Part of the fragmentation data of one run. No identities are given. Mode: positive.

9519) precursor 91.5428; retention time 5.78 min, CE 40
65.0393 (59), 71.0298 (91), 73.0475 (86), 80.0356 (22), 82.0140 (100)

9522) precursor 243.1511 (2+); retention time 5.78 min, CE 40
58.0419 (13), 73.0290 (42), 80.0546 (15), 89.0601 (20), 98.9779 (4), 102.0682 (11),
103.0245 (5), 124.0811 (8), 125.7344 (4), 133.0862 (9), 144.9831 (5), 145.9841 (4),
147.0505 (6), 154.9675 (4), 155.9700 (4), 156.9664 (5), 162.9935 (4), 172.9787 (9),
173.9781 (13), 174.9769 (11), 183.9647 (5), 190.9892 (12), 191.9896 (17), 192.9864 (11),
200.9238 (15), 200.9740 (21), 201.9739 (36), 202.9708 (32), 214.9572 (5), 217.0930 (6),
218.9830 (65), 219.0293 (5), 219.9845 (100), 220.0337 (5), 220.9815 (85), 260.9598 (13)

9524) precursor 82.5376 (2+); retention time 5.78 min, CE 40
55.0548 (15), 62.0243 (44), 62.5249 (7), 63.0229 (5), 71.0295 (100), 71.5301 (19),
72.0282 (12), 80.0347 (3), 82.5375 (2), 100.0245 (13)

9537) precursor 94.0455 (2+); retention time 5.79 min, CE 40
62.0243 (57), 62.5249 (10), 63.0229 (7), 71.0295 (100), 71.5301 (18), 72.0282 (15),
73.5322 (2), 80.0348 (2), 82.0141 (10), 82.5375 (3), 100.0245 (8)

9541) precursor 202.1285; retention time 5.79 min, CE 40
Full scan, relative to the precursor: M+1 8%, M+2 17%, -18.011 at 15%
58.9983 (13), 60.9514 (7), 76.9644 (4), 77.0091 (4), 77.9653 (5), 78.9614 (16),
82.0139 (9), 99.0294 (9), 99.9795 (4), 100.0238 (11), 100.9811 (6), 101.9773 (17),
117.0396 (21), 117.9903 (7), 118.0650 (10), 118.9904 (11), 119.0577 (11), 119.0734 (11),
119.9876 (31), 135.0500 (4), 135.9998 (4), 137.0009 (4), 137.0663 (4), 137.9983 (12),
139.0190 (7), 140.0559 (7), 142.0714 (5), 156.0384 (100), 157.0396 (6), 157.0723 (8),
160.0831 (5), 161.1022 (4), 162.0344 (4), 180.0446 (3), 191.9905 (7), 192.9878 (6)

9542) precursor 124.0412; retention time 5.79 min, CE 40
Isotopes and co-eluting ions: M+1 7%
55.0554 (6), 82.0139 (10), 83.0154 (57), 84.0115 (69), 97.0969 (7), 100.0239 (21),
101.0256 (88), 102.0220 (100), 106.0739 (9), 107.0796 (9), 119.0356 (18), 120.0319 (20),
124.0402 (41)

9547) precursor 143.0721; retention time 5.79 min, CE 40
58.9984 (8), 59.9992 (19), 60.9511 (68), 60.9959 (20), 61.9512 (4), 78.0096 (4),
84.0116 (11), 85.0136 (5), 88.9433 (5), 97.0169 (4), 98.0607 (9), 98.0958 (5),
101.0261 (13), 101.9775 (38), 102.0225 (18), 103.0240 (6), 118.0414 (13), 119.0376 (12),
119.9876 (100), 120.9890 (11), 122.0579 (18), 131.0625 (28), 137.9989 (31), 139.0002 (6)

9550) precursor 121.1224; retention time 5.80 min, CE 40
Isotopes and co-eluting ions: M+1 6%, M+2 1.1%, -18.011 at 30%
51.9493 (31), 65.0391 (49), 91.0536 (36), 93.0704 (100), 103.0241 (42), 104.0579 (36),
105.0865 (37), 111.1066 (40)

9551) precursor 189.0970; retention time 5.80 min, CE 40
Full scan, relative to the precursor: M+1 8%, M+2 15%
68.9826 (52), 69.9833 (7), 86.9930 (100), 87.9939 (12), 105.0034 (76), 106.0044 (11),
123.0135 (5), 129.0400 (4), 147.0501 (37), 148.0512 (6), 165.0607 (5)

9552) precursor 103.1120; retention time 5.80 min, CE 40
60.0813 (6), 61.0845 (4), 62.0243 (36), 71.0295 (100), 72.0287 (3), 80.0350 (8),
82.0141 (29), 83.0151 (4), 95.0494 (2), 100.0246 (33), 101.0250 (5)

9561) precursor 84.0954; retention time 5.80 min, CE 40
53.0026 (8), 55.0550 (3), 56.0498 (4), 56.0581 (7), 63.0230 (43), 72.0282 (100),
81.0336 (3)

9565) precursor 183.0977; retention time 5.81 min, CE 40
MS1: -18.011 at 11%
56.9428 (15), 58.9984 (42), 60.9510 (11), 72.9373 (10), 77.0085 (6), 77.0388 (6),
82.0141 (66), 83.0149 (8), 97.9690 (15), 99.0293 (26), 100.0244 (80), 100.9810 (6),
101.0256 (10), 101.9774 (26), 105.0336 (100), 113.9637 (65), 116.9883 (6), 117.0396 (54),
117.9897 (7), 118.0350 (14), 118.9915 (18), 119.0552 (32), 119.9876 (44), 123.0405 (6),
131.9741 (6), 134.9989 (9), 135.0494 (10), 137.0659 (11), 137.9979 (12), 140.0552 (27),
141.9586 (21), 142.0702 (11), 157.0705 (7), 158.0665 (8), 159.9694 (9), 162.9925 (9)

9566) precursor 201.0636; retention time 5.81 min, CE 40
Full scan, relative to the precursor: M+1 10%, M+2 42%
58.9539 (21), 58.9982 (12), 76.9643 (50), 77.9656 (5), 82.0144 (6), 94.9751 (9),
98.9779 (9), 99.0294 (10), 99.9799 (46), 100.0253 (7), 100.9813 (6), 113.9638 (4),
116.9886 (11), 117.0393 (18), 117.9905 (80), 118.0655 (11), 118.9914 (9), 119.0554 (9),
119.0727 (14), 126.9731 (5), 134.9987 (11), 136.0010 (30), 137.0012 (4), 137.0217 (12),
141.0071 (7), 144.9829 (13), 154.0424 (5), 155.0440 (26), 156.0383 (100), 157.0716 (8),
160.0369 (12), 162.9939 (13), 172.9777 (13), 178.0489 (11), 190.9882 (35), 191.9899 (7)

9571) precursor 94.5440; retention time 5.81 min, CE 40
53.0191 (2), 62.0243 (68), 63.0230 (12), 71.0295 (100), 72.0282 (21), 80.0347 (2),
82.0141 (14), 84.0115 (2)

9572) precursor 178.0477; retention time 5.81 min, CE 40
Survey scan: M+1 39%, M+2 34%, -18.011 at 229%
58.9539 (27), 58.9982 (9), 59.9548 (3), 65.0116 (4), 76.9643 (100), 77.9652 (6),
83.0867 (3), 88.0217 (4), 91.0539 (3), 94.9746 (17), 97.0011 (12), 99.0298 (4),
99.9801 (31), 100.9814 (3), 115.0111 (23), 117.0406 (7), 117.9904 (61), 118.9918 (8),
119.0552 (7), 133.0225 (3), 136.0009 (26), 137.0009 (6), 137.0217 (27), 137.0667 (3),
138.0244 (4), 154.0114 (3), 155.0071 (4), 155.0356 (21), 157.0713 (4)

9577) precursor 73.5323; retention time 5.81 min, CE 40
55.0548 (6), 56.0500 (3), 62.0243 (39), 62.5252 (6), 63.0233 (3), 71.0296 (100),
71.5302 (16), 72.0283 (10)

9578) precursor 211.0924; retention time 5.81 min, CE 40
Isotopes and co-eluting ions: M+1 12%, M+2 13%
55.0549 (4), 59.0500 (3), 67.0544 (3), 68.9827 (49), 69.0707 (4), 73.0289 (4),
82.0140 (22), 86.9930 (62), 87.9940 (5), 100.0245 (12), 105.0033 (38), 106.0041 (3),
110.0084 (39), 111.0096 (5), 118.0373 (3), 128.0190 (100), 128.0402 (5), 129.0199 (11),
129.0398 (7), 146.0295 (8), 147.0089 (3), 147.0499 (54), 148.0525 (7), 151.0348 (6),
164.9910 (3), 165.0611 (8), 170.0646 (13), 182.9563 (5), 192.9415 (3)

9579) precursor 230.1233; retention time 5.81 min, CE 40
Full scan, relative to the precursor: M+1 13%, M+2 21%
68.9827 (58), 82.0141 (11), 86.9931 (100), 101.0080 (6), 105.0035 (58), 110.0091 (21),
128.0188 (51), 129.0207 (7), 129.0394 (14), 147.0089 (8), 147.0503 (92), 148.0510 (13),
164.9911 (6), 165.0614 (11), 170.0673 (22), 184.9548 (8), 189.0952 (8), 215.1505 (7)

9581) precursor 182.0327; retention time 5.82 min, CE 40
56.9427 (14), 58.9540 (27), 58.9983 (27), 72.9376 (6), 77.0088 (4), 77.0388 (4),
82.0141 (52), 95.0490 (4), 97.9688 (13), 99.0293 (19), 99.9801 (53), 100.0244 (60),
100.9810 (6), 105.0336 (91), 113.9638 (62), 116.9879 (7), 117.0398 (40), 117.9905 (100),
118.0344 (13), 118.9918 (13), 119.0378 (4), 119.0552 (25), 123.0399 (5), 134.9989 (6),
135.0500 (8), 136.0010 (30), 137.0660 (10), 140.0550 (23), 141.0055 (13), 141.9584 (16),
142.0715 (10), 144.9832 (4), 158.0659 (5), 159.0173 (8), 159.9693 (9), 162.9939 (10)

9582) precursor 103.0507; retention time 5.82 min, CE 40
60.0814 (6), 61.0848 (5), 62.0243 (34), 71.0296 (100), 80.0349 (8), 82.0141 (31),
83.0150 (3), 100.0245 (34), 101.0250 (4), 103.0544 (4)

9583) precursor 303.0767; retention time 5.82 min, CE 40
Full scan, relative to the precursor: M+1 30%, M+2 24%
88.0215 (2), 98.9781 (4), 116.9884 (5), 126.9726 (3), 134.9988 (3), 144.9833 (4),
154.9684 (8), 162.9933 (5), 163.9955 (2), 172.9778 (17), 173.9805 (3), 174.9737 (2),
182.9641 (6), 190.9882 (18), 191.9882 (4), 192.9852 (3), 200.9334 (3), 200.9729 (39),
201.9754 (9), 213.9015 (4), 214.9556 (2), 218.9833 (100), 219.9848 (18), 237.9699 (9),
243.0190 (4), 243.9504 (2), 260.9715 (3), 261.0306 (28), 262.0317 (6), 280.0190 (3)

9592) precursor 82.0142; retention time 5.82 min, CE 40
55.0548 (14), 62.0243 (53), 71.0295 (100), 80.0346 (3), 82.0141 (15)

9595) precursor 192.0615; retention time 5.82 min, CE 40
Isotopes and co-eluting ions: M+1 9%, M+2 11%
68.9827 (34), 70.9804 (5), 82.0140 (32), 83.0153 (6), 83.9561 (3), 86.9933 (15),
88.9906 (8), 90.9031 (4), 100.0243 (17), 107.0009 (7), 110.0090 (43), 111.0100 (5),
128.0191 (100), 128.0403 (6), 129.0199 (12), 129.0397 (3), 146.0304 (5), 147.0493 (10),
151.0344 (6), 170.0664 (10), 174.9762 (3), 182.9586 (6)

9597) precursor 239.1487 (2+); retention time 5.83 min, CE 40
56.4919 (6), 59.0496 (36), 72.0444 (10), 76.9642 (19), 80.1711 (6), 89.0596 (17),
117.0395 (14), 117.5156 (6), 122.0568 (9), 133.0851 (9), 137.0229 (8), 151.0767 (12),
172.1011 (18), 174.9761 (11), 181.1086 (10), 192.9843 (47), 193.9849 (10), 200.7620 (6),
210.1284 (43), 210.6284 (15), 211.1262 (8), 216.0008 (12), 239.1500 (100), 245.1246 (8),
296.7523 (8), 303.0388 (6), 303.1671 (10)

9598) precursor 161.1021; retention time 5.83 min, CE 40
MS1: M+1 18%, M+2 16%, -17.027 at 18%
58.9541 (6), 58.9983 (61), 59.9546 (12), 59.9990 (10), 60.9511 (41), 60.9960 (8),
68.9827 (7), 76.9642 (9), 77.0089 (13), 77.9652 (19), 78.9615 (74), 82.0141 (8),
83.0152 (6), 96.9721 (14), 99.0295 (14), 100.0248 (7), 100.9809 (6), 101.0272 (14),
101.9774 (50), 102.0219 (7), 110.0088 (11), 117.0396 (37), 118.0408 (9), 118.9918 (17),
119.0371 (17), 119.0553 (13), 119.9875 (100), 120.0572 (6), 128.0188 (24), 133.0356 (12),
133.0650 (25), 135.0499 (7), 137.9982 (30), 139.0194 (8), 157.0293 (6), 157.0706 (11)

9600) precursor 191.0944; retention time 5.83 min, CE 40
68.9827 (34), 69.9834 (5), 70.9802 (56), 82.0146 (24), 86.9929 (17), 87.9935 (7),
88.9903 (95), 90.9017 (4), 100.0242 (15), 105.0028 (7), 106.0041 (5), 107.0008 (73),
110.0087 (42), 125.0111 (7), 127.9979 (6), 128.0192 (100), 146.0300 (6), 149.0227 (31),
149.0477 (33), 149.0746 (11), 149.9421 (4), 150.0237 (4), 151.0320 (4), 167.0590 (7),
180.9592 (15)

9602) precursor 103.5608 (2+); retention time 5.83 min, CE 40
58.0659 (2), 60.0814 (6), 61.0848 (6), 62.0243 (33), 62.5251 (4), 63.0233 (4),
71.0295 (100), 71.5303 (20), 72.0281 (14), 73.5324 (2), 80.0350 (8), 80.5352 (3),
82.0141 (25), 82.5378 (4), 83.0154 (4), 84.0118 (4), 95.0496 (2), 100.0245 (36),
101.0253 (6), 102.0222 (6), 118.0341 (6)

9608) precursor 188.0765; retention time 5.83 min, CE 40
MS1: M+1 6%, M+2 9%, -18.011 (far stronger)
68.9826 (55), 82.0143 (2), 86.9930 (100), 88.0217 (8), 89.0254 (4), 90.0177 (4),
100.0243 (4), 105.0034 (74), 110.0088 (5), 118.0352 (2), 118.0647 (3), 123.0141 (4),
123.9915 (2), 128.0191 (12), 129.0401 (5), 146.0309 (6), 146.0602 (10), 147.0500 (39),
165.0623 (6)

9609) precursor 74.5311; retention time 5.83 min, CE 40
56.0499 (18), 58.0291 (7), 62.5249 (29), 63.0230 (37), 63.2098 (5), 71.0295 (17),
71.5301 (100), 72.0283 (90)

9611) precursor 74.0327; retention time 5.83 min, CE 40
56.0500 (3), 62.0243 (39), 62.5248 (8), 63.0232 (6), 71.0295 (100), 71.5301 (18),
72.0282 (14)

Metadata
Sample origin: Homo sapiens
Instrument: Thermo Orbitrap Exploris 120
Run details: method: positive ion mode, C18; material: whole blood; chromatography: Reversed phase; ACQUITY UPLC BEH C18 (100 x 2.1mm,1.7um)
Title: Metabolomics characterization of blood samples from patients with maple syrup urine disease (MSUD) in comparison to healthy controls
